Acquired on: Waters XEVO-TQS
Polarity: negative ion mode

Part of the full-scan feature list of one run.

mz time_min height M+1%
764.786 7.75 8.7e6 -
741.676 7.78 7.1e6 -
715.172 7.82 2.7e7 -
714.916 7.82 2.6e7 -
715.300 7.82 2.4e7 -
715.428 7.82 2.2e7 -
715.556 7.82 2.2e7 -
715.492 7.82 1.9e7 -
715.684 7.82 1.6e7 -
740.907 7.82 1.1e7 -
740.715 7.82 1.1e7 -
740.843 7.82 1.0e7 -
226.662 7.82 1.0e7 -
741.292 7.82 9.6e6 -
740.972 7.82 8.3e6 -
741.036 7.82 8.1e6 -
741.356 7.82 7.8e6 -
741.484 7.82 6.9e6 -
715.044 7.85 2.7e7 -
715.236 7.85 2.2e7 -
713.892 7.85 1.8e7 -
715.812 7.85 1.2e7 -
713.828 7.85 8.8e6 -
764.978 7.85 8.2e6 -
801.853 7.85 7.2e6 -
715.108 7.88 2.5e7 -
224.421 7.88 1.2e7 -
226.726 7.88 9.7e6 -
224.933 7.88 9.7e6 -
741.228 7.88 9.4e6 -
226.854 7.88 8.9e6 -
739.947 7.88 8.6e6 -
741.420 7.88 6.6e6 -
212.767 7.92 8.1e6 -
741.548 7.92 7.0e6 -
249.650 7.92 5.3e6 -
226.790 7.95 1.0e7 -
213.087 7.95 8.2e6 -
832.390 7.95 7.0e6 -
806.590 8.02 5.7e6 -
297.098 8.09 2.7e7 -
296.906 8.09 2.5e7 -
296.841 8.09 2.1e7 -
178.380 8.09 2.1e7 -
296.777 8.09 2.1e7 -
339.613 8.09 2.0e7 -
296.713 8.09 1.7e7 -
326.359 8.09 1.4e7 -
326.295 8.09 1.4e7 -
224.997 8.09 1.1e7 -
178.700 8.12 2.7e7 -
155.647 8.12 2.7e7 -
179.020 8.12 2.6e7 -
157.696 8.12 2.1e7 -
247.921 8.12 1.4e7 -
247.729 8.12 1.4e7 -
247.665 8.12 1.3e7 -
181.133 8.12 1.3e7 -
247.537 8.12 1.3e7 -
178.316 8.12 1.2e7 -
156.223 8.12 1.1e7 -
248.049 8.12 9.4e6 -
179.084 8.16 2.7e7 -
178.956 8.16 2.7e7 -
178.572 8.16 2.6e7 -
157.760 8.16 2.6e7 -
155.583 8.16 2.5e7 -
157.824 8.16 2.3e7 -
178.444 8.16 2.3e7 -
157.632 8.16 2.1e7 -
179.148 8.16 2.1e7 -
157.952 8.16 2.1e7 -
158.080 8.16 2.1e7 -
179.212 8.16 1.9e7 -
157.440 8.16 1.8e7 -
180.813 8.16 1.7e7 -
180.557 8.16 1.6e7 -
180.493 8.16 1.5e7 -
180.941 8.16 1.4e7 -
180.877 8.16 1.4e7 -
224.741 8.16 1.4e7 -
224.677 8.16 1.4e7 -
179.276 8.16 1.3e7 -
247.857 8.16 1.3e7 -
155.326 8.16 1.3e7 -
157.376 8.16 1.3e7 -
158.208 8.16 1.2e7 -
180.365 8.16 1.2e7 -
247.793 8.16 1.2e7 -
247.409 8.16 1.1e7 -
180.429 8.16 1.1e7 -
181.197 8.16 1.0e7 -
157.312 8.16 9.9e6 -
225.061 8.16 9.8e6 -
178.508 8.19 2.4e7 -
180.749 8.19 1.6e7 -
180.685 8.19 1.5e7 -
212.895 8.19 9.4e6 -
181.069 8.22 1.6e7 -
181.005 8.22 1.5e7 -
475.733 8.26 2.7e7 -
829.317 8.26 2.3e7 -
475.861 8.26 2.2e7 -
828.997 8.26 1.8e7 -
475.925 8.26 1.8e7 -
828.741 8.29 2.8e7 -
828.869 8.29 2.3e7 -
829.253 8.29 2.1e7 -
834.374 8.29 2.1e7 -
716.388 8.29 1.9e7 -
829.701 8.29 1.7e7 -
829.573 8.29 1.7e7 -
806.078 8.29 1.2e7 -
740.075 8.33 2.7e7 -
713.955 8.33 2.6e7 -
715.364 8.33 2.5e7 -
834.310 8.33 2.3e7 -
829.445 8.33 2.3e7 -
828.933 8.33 2.2e7 -
803.902 8.33 2.2e7 -
716.516 8.33 2.2e7 -
716.196 8.33 2.1e7 -
828.036 8.33 2.0e7 -
741.164 8.33 2.0e7 -
740.843 8.33 2.0e7 -
716.324 8.33 2.0e7 -
829.125 8.33 1.9e7 -
829.061 8.33 1.9e7 -
829.509 8.33 1.9e7 -
716.644 8.33 1.9e7 -
832.262 8.33 1.9e7 -
716.452 8.33 1.9e7 -
803.838 8.33 1.9e7 -
741.292 8.33 1.9e7 -
827.972 8.33 1.9e7 -
829.381 8.33 1.9e7 -
829.637 8.33 1.7e7 -
834.438 8.33 1.7e7 -
715.940 8.33 1.7e7 -
739.947 8.33 1.7e7 -
715.748 8.33 1.6e7 -
834.118 8.33 1.6e7 -
741.484 8.33 1.6e7 -
832.646 8.33 1.5e7 -
829.765 8.33 1.4e7 -
834.694 8.33 1.4e7 -
741.356 8.33 1.4e7 -
834.182 8.33 1.3e7 -
765.811 8.33 1.3e7 -
806.398 8.33 1.3e7 -
806.590 8.33 1.3e7 -
805.950 8.33 1.2e7 -
716.772 8.33 1.2e7 -
806.142 8.33 1.1e7 -
818.370 8.36 2.8e7 -
740.651 8.36 2.6e7 -
828.805 8.36 2.5e7 -
818.434 8.36 2.5e7 -
818.178 8.36 2.4e7 -
740.779 8.36 2.4e7 -
740.011 8.36 2.3e7 -
818.242 8.36 2.3e7 -
818.498 8.36 2.3e7 -
829.893 8.36 2.3e7 -
829.189 8.36 2.2e7 -
716.580 8.36 2.1e7 -
805.566 8.36 2.1e7 -
818.562 8.36 2.1e7 -
818.626 8.36 2.0e7 -
716.132 8.36 2.0e7 -
741.036 8.36 1.9e7 -
715.620 8.36 1.9e7 -
740.907 8.36 1.9e7 -
741.099 8.36 1.9e7 -
741.228 8.36 1.8e7 -
740.972 8.36 1.8e7 -
716.068 8.36 1.8e7 -
716.004 8.36 1.8e7 -
829.829 8.36 1.8e7 -
834.630 8.36 1.7e7 -
768.627 8.36 1.7e7 -
752.303 8.36 1.5e7 -
768.756 8.36 1.5e7 -
741.420 8.36 1.5e7 -
764.850 8.36 1.5e7 -
806.334 8.36 1.5e7 -
806.462 8.36 1.5e7 -
834.054 8.36 1.4e7 -
832.710 8.36 1.4e7 -
805.822 8.36 1.3e7 -
806.206 8.36 1.2e7 -
801.917 8.39 2.3e7 -
803.773 8.39 1.9e7 -
834.566 8.39 1.8e7 -
832.518 8.39 1.8e7 -
834.502 8.39 1.7e7 -
715.876 8.39 1.7e7 -
716.260 8.39 1.6e7 -
806.526 8.39 1.4e7 -
805.758 8.39 1.3e7 -
